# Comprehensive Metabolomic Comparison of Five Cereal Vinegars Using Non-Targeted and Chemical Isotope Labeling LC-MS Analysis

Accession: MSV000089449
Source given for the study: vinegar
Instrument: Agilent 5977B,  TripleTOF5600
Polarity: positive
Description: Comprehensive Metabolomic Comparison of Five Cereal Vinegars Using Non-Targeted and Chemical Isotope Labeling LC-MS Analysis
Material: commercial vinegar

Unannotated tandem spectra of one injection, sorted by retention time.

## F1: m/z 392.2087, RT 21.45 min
149.0226 100
150.0293 51
359.0658 7

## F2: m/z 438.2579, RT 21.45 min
70.0670 42
86.0993 4
208.0974 28
213.1185 35
234.1488 22
255.1699 23
420.1278 10
438.2615 100

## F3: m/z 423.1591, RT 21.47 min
67.0564 4
150.9752 6
201.0322 4
207.0697 4
237.1002 4
239.0404 8
239.0775 8
241.0465 16
253.0463 8
331.1223 21
333.1533 16
349.1599 5
351.1619 62
369.1707 26
377.2268 8
387.1797 100

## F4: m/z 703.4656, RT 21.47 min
335.1870 11
353.2010 5
371.2101 100
703.4645 85

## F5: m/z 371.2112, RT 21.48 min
73.0482 31
101.0588 4
133.0119 9
149.0402 5
178.9609 4
195.0710 7
205.0137 7
207.0348 7
209.0895 12
222.9349 14
223.1075 5
237.0761 7
248.9887 19
250.9661 43
265.0239 15
267.0004 100
281.0522 18
317.1778 11
335.1909 50
353.1975 16
355.0689 31
371.2124 100

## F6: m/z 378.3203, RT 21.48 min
93.0693 4
95.0842 5
119.0838 4
131.0790 4
135.1135 4
137.1259 6
139.1092 4
145.1064 10
149.1324 8
151.1453 8
163.1106 5
209.1618 8
233.2276 4
243.2113 17
261.2132 7
279.2319 100
297.2485 44
304.1793 6
322.2073 11
324.2041 15
340.2099 27
353.1999 5

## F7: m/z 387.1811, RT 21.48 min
146.9887 8
189.0310 6
223.0381 6
225.0565 28
227.0254 8
237.0594 15
239.0420 10
239.0733 7
251.1114 7
267.0662 7
295.1356 6
305.1498 6
321.1594 6
331.1274 7
331.1463 18
333.1428 17
333.1590 19
349.1415 20
351.1620 100
367.1459 7
369.1672 60
387.1852 81

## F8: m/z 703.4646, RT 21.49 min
335.1893 11
353.2025 7
371.2119 100
703.4700 84

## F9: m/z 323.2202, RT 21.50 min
69.0731 7
94.0687 4
97.0624 4
131.0799 5
133.1074 37
145.1091 5
236.0995 25
323.2226 100

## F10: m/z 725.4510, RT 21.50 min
355.2380 24
357.1680 6
373.1606 1
375.1842 13
391.1628 7
393.1674 5
393.1934 36
725.4473 100

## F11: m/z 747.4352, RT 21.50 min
355.2389 49
356.2538 22
357.2525 11
365.1293 6
371.2152 23
377.2296 13
415.2151 43
581.2647 4
727.4191 100
727.4590 12

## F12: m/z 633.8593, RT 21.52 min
136.0757 20
183.1464 27
280.1218 5
352.2124 7
355.2422 11
358.1809 14
393.1891 17
393.2045 11
393.2290 21
464.2380 20
489.2582 100
489.3134 8
490.2972 26

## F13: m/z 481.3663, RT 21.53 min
185.1270 1
251.1695 3
319.1883 2
379.2526 2
392.1806 4
399.1678 4
421.2217 2
435.1864 6
435.2747 2
445.3386 9
463.3317 7
463.3437 32
481.3626 100

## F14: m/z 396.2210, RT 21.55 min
57.0737 9
67.0593 6
72.0842 15
81.0660 9
95.0845 7
100.0886 7
132.0827 11
145.0987 17
152.0674 12
158.9042 6
169.8954 6
176.0780 6
221.9503 14
235.1485 15
251.2019 11
253.1348 8
264.1304 8
278.0261 12
279.1219 8
280.2325 100
378.2652 23
396.2224 17

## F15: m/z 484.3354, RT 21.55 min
70.0622 8
70.0706 16
81.0374 9
136.0772 11
155.0698 4
170.0934 100
174.0902 4
186.1489 17
202.0820 18
213.1328 23
214.1267 16
219.1037 19
237.0894 44
244.1330 22
269.1056 47
439.2528 7
439.2765 20
448.3189 13
449.2652 20
466.2336 7
466.3007 7

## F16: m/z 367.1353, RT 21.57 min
77.0400 25
84.9593 11
89.0723 29
91.0531 18
135.0061 7
237.0885 29
251.0779 39
279.0785 31
281.1006 48
303.1956 43
321.1430 11
331.2208 34
349.1814 58
367.1387 100

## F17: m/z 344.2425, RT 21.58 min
57.0349 9
91.0558 4
98.9863 20
152.0610 19
155.1104 15
171.0998 16
189.0746 16
215.0275 17
233.1683 24
251.0421 13
327.0538 7
327.0764 100

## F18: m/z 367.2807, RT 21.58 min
88.0748 3
349.1800 19
349.2156 44
367.2798 100

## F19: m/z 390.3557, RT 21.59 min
58.0777 4
69.0677 13
69.0727 4
73.0515 4
75.0461 9
79.0558 9
109.0700 11
129.0519 6
147.0441 12
175.1057 27
207.0354 29
251.9642 16
252.9617 69
267.9951 100
268.9766 25
268.9870 33
269.0023 71
283.0426 43
291.2041 35
357.0593 96
357.0775 29

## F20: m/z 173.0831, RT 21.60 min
55.9351 13
62.9819 4
71.0647 4
71.9262 8
76.0200 3
76.0261 4
90.9047 100
90.9743 5
103.0368 17
131.9279 39
132.0065 19
173.0794 28

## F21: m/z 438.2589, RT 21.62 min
70.0679 75
85.0651 14
116.0729 16
198.1463 6
213.1214 100
214.0962 4
323.1960 32

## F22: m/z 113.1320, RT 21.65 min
55.9368 48
56.9693 27
67.0559 4
71.9283 69
72.9366 100

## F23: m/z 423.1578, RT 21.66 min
165.0468 9
167.0577 19
221.1024 8
239.0407 11
258.0491 11
280.1465 14
303.1871 21
321.1900 6
333.1617 13
339.2158 40
341.2028 19
351.1543 13
351.1737 23
363.2459 10
369.1685 46
377.2151 7
387.1794 100
387.2047 20

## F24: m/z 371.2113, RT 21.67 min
73.0478 30
129.0574 8
133.0145 7
167.0411 4
178.9623 5
181.0492 5
184.1379 5
222.9316 6
223.0632 6
237.0766 9
241.0765 7
248.9872 23
250.9657 50
265.0159 8
266.9997 100
268.9732 9
281.0506 19
317.1818 9
335.1895 45
353.1980 21
355.0710 42
371.2077 94

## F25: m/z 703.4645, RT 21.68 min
335.1866 13
353.1868 3
371.2080 100
372.2174 3
703.4572 52

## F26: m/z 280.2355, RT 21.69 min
57.0737 4
65.0381 10
67.0569 7
81.0253 4
81.0713 13
82.0742 5
95.0833 11
96.0869 11
121.0321 4
122.0320 20
149.0223 100
150.0265 86
155.0663 4
183.0378 5
201.0445 5
202.0437 9
202.0543 7
280.2394 10

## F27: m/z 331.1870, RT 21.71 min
79.0576 5
95.0913 8
98.9836 100
145.0707 12
145.0835 19
167.0772 20
168.0573 13
235.2080 24
313.0371 36

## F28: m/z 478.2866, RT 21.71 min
72.0825 8
231.1684 70
250.1651 14
478.2816 100

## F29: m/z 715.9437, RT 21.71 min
183.1554 28
211.1380 22
240.1359 8
282.1829 95
381.2505 100
381.2766 20
382.2404 10
382.2625 10
424.2917 84
566.3167 12

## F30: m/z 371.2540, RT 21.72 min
73.0476 31
86.0972 8
129.0557 6
133.0112 8
147.0672 4
153.0193 4
178.9643 4
184.1316 7
190.9986 4
192.9791 4
222.9384 8
223.1002 6
248.9900 18
250.9668 47
265.0197 22
266.9997 100
268.9767 6
281.0504 21
317.1695 7
335.1875 31
353.1902 8
355.0696 31

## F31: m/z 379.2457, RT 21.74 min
79.0557 4
163.9967 9
279.2350 4
280.2394 25
305.1915 4
335.1895 6
379.2442 100

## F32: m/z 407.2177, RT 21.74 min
91.0553 8
95.0460 8
136.0709 22
136.0829 20
147.0457 17
163.9985 7
165.0515 41
182.0816 16
209.0851 8
221.0905 17
223.1012 9
335.1837 11
353.1970 5
371.2003 17
371.2127 100

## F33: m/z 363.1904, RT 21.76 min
120.0745 58
120.0822 43
136.0608 31
192.1032 73
235.0652 40
363.1851 100

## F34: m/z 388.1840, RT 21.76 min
73.0482 19
101.0586 5
129.0529 25
206.9942 5
207.0343 5
222.9360 5
241.1782 5
248.9921 14
250.9623 30
252.9448 8
259.1620 5
265.0183 7
265.0315 5
266.9957 100
268.9760 9
281.0491 34
350.1519 10
352.1729 24
355.0718 69
370.1837 17
371.1032 8
388.1894 6

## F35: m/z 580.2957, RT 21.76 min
168.0820 13
250.1830 49
301.1422 36
580.3012 100

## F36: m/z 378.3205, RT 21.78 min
67.0566 8
71.0795 4
81.0735 11
95.0853 6
105.0761 6
107.0849 3
181.1109 17
215.0441 7
261.2139 15
279.2357 100
297.2478 31
324.1940 17
324.2085 6
340.2089 9

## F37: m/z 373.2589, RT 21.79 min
73.0487 21
75.0463 6
146.0832 7
180.9637 8
189.0426 8
207.0150 10
222.9401 6
224.9313 21
250.9752 27
252.9564 10
252.9730 22
266.9966 18
267.0135 19
268.0029 27
268.1313 7
268.9966 100
270.9906 7
283.0514 10
287.0096 10
327.1916 5
357.0628 27
357.0775 8

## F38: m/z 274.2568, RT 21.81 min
77.0400 13
154.0751 9
171.0361 16
173.0514 26
183.0399 3
201.0257 10
201.0473 100

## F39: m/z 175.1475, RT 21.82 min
55.9349 4
56.9671 15
57.9374 29
71.9531 4
77.0395 13
79.0507 9
91.0510 10
91.0605 10
92.8996 100
105.0718 21

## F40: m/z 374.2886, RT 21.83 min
73.0507 21
93.0713 16
95.0862 8
148.9739 35
171.0776 5
181.0753 49
187.0734 17
209.0734 35
250.9739 19
251.9586 19
267.9979 13
269.0040 100
269.9947 43
274.1203 13
286.1389 21
293.2103 42
303.2435 7
310.1924 29
321.2451 66
357.2219 46
358.0531 15
358.0731 23

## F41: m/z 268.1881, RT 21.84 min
87.0480 10
91.0524 5
198.1293 29
250.1725 100
251.9760 19

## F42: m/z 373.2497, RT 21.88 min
73.0484 50
75.0424 8
146.0797 7
187.0733 25
193.0050 8
207.0292 11
224.9368 11
249.9899 15
250.9765 24
252.9617 64
256.1536 9
266.9990 30
267.0098 28
268.0018 22
268.9907 100
282.9558 10
283.0549 16
285.1421 21
285.1582 10
355.0788 18
357.0601 40
357.0807 56

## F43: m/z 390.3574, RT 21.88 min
73.0497 72
149.0419 16
207.0353 13
250.9838 14
252.9552 14
252.9792 28
268.9828 15
283.0532 22
291.2690 38
349.1772 8
356.0687 17
357.0716 100
373.0975 51

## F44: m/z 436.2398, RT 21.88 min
149.0144 5
149.0250 21
167.0334 15
266.1711 25
319.1895 14
436.2400 100

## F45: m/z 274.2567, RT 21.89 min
51.0292 7
77.0410 13
95.0037 4
122.1050 6
133.0186 9
170.0307 8
173.0500 13
201.0452 100
229.1986 15

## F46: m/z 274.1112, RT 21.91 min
77.0415 7
109.1026 12
171.0299 4
173.0551 8
201.0479 100

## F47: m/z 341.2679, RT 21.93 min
55.0586 43
65.0339 20
67.0530 14
70.0674 48
91.0525 32
91.0605 16
95.0824 24
116.0687 58
149.0928 20
151.0429 92
152.0583 92
153.0275 31
165.0612 21
165.0753 32
181.0681 45
182.0798 45
198.1452 87
228.0793 37
228.0953 100
229.0372 38
247.0499 78
265.0655 54

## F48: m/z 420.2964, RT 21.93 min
91.0524 16
95.0849 7
107.0871 11
109.1039 7
123.1145 12
125.0931 8
133.0943 12
147.1117 13
149.0214 17
171.1127 14
179.1372 5
179.1485 5
195.1451 36
244.0997 5
249.2129 16
259.2046 45
277.2160 100
279.2222 17
295.2204 24
295.2374 45
374.2139 60
420.3013 21

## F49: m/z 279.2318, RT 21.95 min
65.0413 6
93.0354 3
121.0298 11
149.0227 100
201.0444 12

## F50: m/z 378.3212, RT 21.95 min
55.0571 6
67.0554 5
81.0718 8
136.0742 18
148.0735 10
149.1333 10
234.1487 13
261.2256 23
279.2350 100
297.2456 71
324.1899 15
332.2062 10

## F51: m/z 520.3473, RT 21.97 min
81.0673 3
109.0616 11
147.1126 9
209.1925 18
305.2491 100
341.2600 7
341.2835 13
365.2726 7
467.2834 6
467.2971 41
485.2943 66
485.3203 48

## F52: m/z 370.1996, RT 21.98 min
155.0607 17
167.0512 3
167.0588 10
183.0550 75
211.0486 100
238.0867 11
239.0284 11
239.0453 19
239.0564 15
252.0969 18
324.1276 31

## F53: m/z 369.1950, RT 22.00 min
56.9693 3
79.0571 7
80.0540 7
124.9901 3
147.0715 5
157.1046 7
159.0315 2
181.0564 17
184.9974 5
195.0708 24
207.0729 8
210.1529 8
211.0674 38
222.1843 9
237.0782 36
238.9871 9
244.1085 9
251.0915 27
251.1037 17
333.1674 42
351.1977 40
369.1906 100

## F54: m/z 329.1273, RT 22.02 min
69.0693 5
79.0552 4
80.9712 22
98.9865 100
102.1334 9
161.1302 7
275.2121 19

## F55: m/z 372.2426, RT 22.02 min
73.0480 44
74.0507 13
83.0525 6
98.9854 9
149.0409 8
178.9675 5
207.9875 5
222.9340 5
223.9382 21
248.9832 6
250.9667 23
251.9647 75
265.0216 13
266.0166 14
267.0016 54
267.9944 100
269.9800 18
281.0490 8
282.0539 43
340.0379 9
356.0531 7
356.0736 71

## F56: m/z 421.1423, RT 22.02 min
67.0575 10
81.0716 5
115.0556 26
197.0321 17
227.0362 49
245.0418 28
255.0339 14
257.0414 38
288.0287 20
331.1202 11
349.1436 100
367.1558 34
375.1888 92
385.1746 47

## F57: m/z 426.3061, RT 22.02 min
72.9380 5
101.0608 84
159.1024 22
176.9948 16
224.0612 18
227.0332 99
227.0529 27
229.0573 36
241.0124 18
245.0528 28
257.0486 10
295.0515 31
331.1266 43
336.2231 55
349.1463 100
367.1626 68

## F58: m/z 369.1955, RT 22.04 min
56.9671 5
167.0378 7
181.0508 9
195.0690 6
209.0462 8
210.1461 19
211.0653 50
238.9977 6
239.0446 4
240.0654 12
315.1617 2
333.1636 5
333.1808 25
351.1721 13
369.2007 100

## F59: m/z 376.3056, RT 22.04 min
69.0700 20
109.1008 100
200.0707 68
236.0983 37

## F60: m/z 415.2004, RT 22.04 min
181.0515 9
195.0664 4
197.0134 7
211.0626 39
225.0743 5
229.0723 6
233.1249 3
237.0871 5
239.0547 10
240.0628 6
272.0582 3
333.1800 32
351.1771 21
351.1992 8
369.2010 100
387.2227 10

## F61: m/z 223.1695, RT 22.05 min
73.0479 7
115.0024 5
118.9956 8
133.0123 9
149.0240 4
160.9535 9
162.9694 10
164.9831 11
175.9796 4
188.9892 3
189.0180 9
191.0001 97
191.0504 3
207.0331 100
209.0082 6

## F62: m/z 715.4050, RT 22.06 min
227.0405 61
385.1656 100

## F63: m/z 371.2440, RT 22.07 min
73.0481 30
101.0615 4
129.0534 8
133.0149 7
149.0452 5
160.1252 5
178.9576 9
205.0225 3
206.9918 5
207.0268 7
222.9333 4
222.9438 3
248.9861 16
250.9642 45
265.0209 17
266.1630 6
266.9976 100
268.9786 6
275.1931 4
281.0491 20
355.0710 33
